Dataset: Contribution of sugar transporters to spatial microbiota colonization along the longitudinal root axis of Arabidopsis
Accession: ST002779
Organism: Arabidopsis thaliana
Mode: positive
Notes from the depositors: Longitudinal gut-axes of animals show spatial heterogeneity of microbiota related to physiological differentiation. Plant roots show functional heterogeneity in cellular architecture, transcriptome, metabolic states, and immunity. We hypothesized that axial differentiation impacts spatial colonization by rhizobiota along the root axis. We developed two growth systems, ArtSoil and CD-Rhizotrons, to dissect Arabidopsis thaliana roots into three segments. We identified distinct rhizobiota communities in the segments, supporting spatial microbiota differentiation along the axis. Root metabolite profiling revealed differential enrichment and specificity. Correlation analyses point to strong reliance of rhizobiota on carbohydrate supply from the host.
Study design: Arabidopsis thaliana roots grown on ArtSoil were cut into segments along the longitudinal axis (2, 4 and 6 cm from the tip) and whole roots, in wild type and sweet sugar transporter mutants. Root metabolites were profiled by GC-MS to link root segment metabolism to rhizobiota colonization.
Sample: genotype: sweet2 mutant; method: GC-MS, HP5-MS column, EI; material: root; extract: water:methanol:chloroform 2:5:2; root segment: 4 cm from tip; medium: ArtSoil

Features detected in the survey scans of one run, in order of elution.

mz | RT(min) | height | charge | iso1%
158.0 | 9.99 | 4.0e3 | - | -
356.0 | 9.99 | 2.4e3 | - | -
186.0 | 9.99 | 1.5e3 | - | -
444.1 | 9.99 | 1.4e3 | - | -
233.0 | 9.99 | 1.3e3 | - | -
187.0 | 9.99 | 1.1e3 | - | -
443.2 | 10.00 | 2.8e3 | - | -
205.0 | 10.00 | 1.3e3 | - | -
159.0 | 10.00 | 1.1e3 | - | -
254.1 | 10.00 | 3.3e3 | - | -
239.0 | 10.00 | 4.3e3 | 1 | 20
83.0 | 10.01 | 1.9e3 | - | -
72.1 | 10.03 | 9.1e3 | - | -
114.1 | 10.03 | 6.5e3 | - | -
111.1 | 10.03 | 4.8e3 | - | -
143.1 | 10.03 | 4.6e3 | - | -
95.0 | 10.03 | 2.2e3 | - | -
185.0 | 10.03 | 1.5e3 | - | -
104.0 | 10.03 | 1.4e3 | - | -
128.1 | 10.04 | 4.2e3 | - | -
303.1 | 10.04 | 2.1e3 | 1 | 34
219.0 | 10.04 | 1.8e3 | - | -
169.0 | 10.04 | 1.3e3 | - | -
204.0 | 10.04 | 1.3e3 | - | -
100.0 | 10.05 | 1.7e3 | - | -
174.1 | 10.05 | 1.4e3 | - | -
243.0 | 10.05 | 2.1e3 | - | -
139.0 | 10.06 | 2.9e3 | - | -
224.0 | 10.06 | 1.8e3 | - | -
213.0 | 10.06 | 1.7e3 | - | -
181.1 | 10.06 | 2.2e3 | - | -
283.1 | 10.06 | 2.1e3 | 1 | 23
156.1 | 10.06 | 1.8e3 | - | -
99.0 | 10.06 | 1.8e3 | - | -
337.1 | 10.06 | 1.5e3 | 1 | 29
155.0 | 10.06 | 1.5e3 | - | -
102.0 | 10.07 | 2.5e3 | - | -
275.1 | 10.07 | 1.7e3 | - | -
154.0 | 10.07 | 3.0e3 | - | -
97.0 | 10.08 | 2.9e3 | - | -
129.1 | 10.08 | 6.3e3 | - | -
143.1 | 10.08 | 4.8e3 | - | -
159.1 | 10.08 | 3.4e3 | - | -
160.0 | 10.08 | 1.2e3 | - | -
141.0 | 10.08 | 3.9e3 | - | -
125.0 | 10.08 | 1.8e3 | - | -
140.0 | 10.10 | 1.6e3 | - | -
217.0 | 10.10 | 1.4e3 | - | -
88.0 | 10.13 | 1.6e3 | - | -
169.0 | 10.13 | 1.2e3 | - | -
143.0 | 10.14 | 3.3e3 | - | -
159.0 | 10.14 | 1.4e3 | - | -
97.0 | 10.14 | 2.5e3 | - | -
141.1 | 10.14 | 2.3e3 | - | -
219.0 | 10.15 | 1.6e3 | - | -
229.0 | 10.15 | 1.6e3 | 1 | 22
99.0 | 10.15 | 1.7e3 | - | -
85.1 | 10.16 | 3.5e3 | - | -
114.1 | 10.17 | 4.8e3 | - | -
66.9 | 10.17 | 1.4e3 | - | -
128.0 | 10.18 | 1.7e3 | - | -
373.1 | 10.20 | 5.6e3 | 1 | 29
140.0 | 10.21 | 1.6e3 | - | -
185.1 | 10.21 | 1.7e3 | - | -
129.0 | 10.22 | 2.5e3 | - | -
117.0 | 10.22 | 6.4e3 | - | -
116.0 | 10.22 | 4.6e3 | - | -
245.0 | 10.22 | 2.4e3 | 1 | 28
234.0 | 10.22 | 1.5e3 | 1 | 24
118.0 | 10.22 | 1.4e3 | - | -
102.1 | 10.24 | 5.4e3 | - | -
167.0 | 10.24 | 1.4e3 | - | -
125.1 | 10.24 | 2.7e3 | - | -
214.0 | 10.24 | 1.4e3 | - | -
100.0 | 10.24 | 1.6e3 | - | -
218.0 | 10.25 | 2.3e3 | - | -
162.0 | 10.25 | 1.1e3 | - | -
258.1 | 10.26 | 1.6e3 | 1 | 29
217.0 | 10.27 | 1.4e3 | - | -
228.0 | 10.27 | 3.3e3 | 1 | 20
189.0 | 10.29 | 2.0e3 | - | -
86.0 | 10.29 | 1.5e3 | - | -
248.1 | 10.29 | 6.6e3 | - | -
174.1 | 10.29 | 6.0e3 | - | -
290.1 | 10.29 | 2.2e3 | 1 | 28
175.0 | 10.29 | 2.1e3 | - | -
249.1 | 10.29 | 2.0e3 | - | -
257.0 | 10.32 | 1.6e3 | 1 | 26
185.1 | 10.33 | 2.0e3 | - | -
129.1 | 10.33 | 2.2e3 | - | -
111.0 | 10.33 | 1.2e3 | - | -
350.1 | 10.36 | 1.6e3 | 1 | 32
182.0 | 10.36 | 1.3e3 | - | -
142.0 | 10.37 | 2.3e3 | - | -
115.0 | 10.37 | 1.2e3 | - | -
129.1 | 10.39 | 2.7e3 | - | -
70.0 | 10.39 | 2.4e3 | - | -
185.1 | 10.39 | 1.4e3 | - | -
205.0 | 10.40 | 1.4e3 | - | -
101.0 | 10.40 | 1.3e3 | - | -
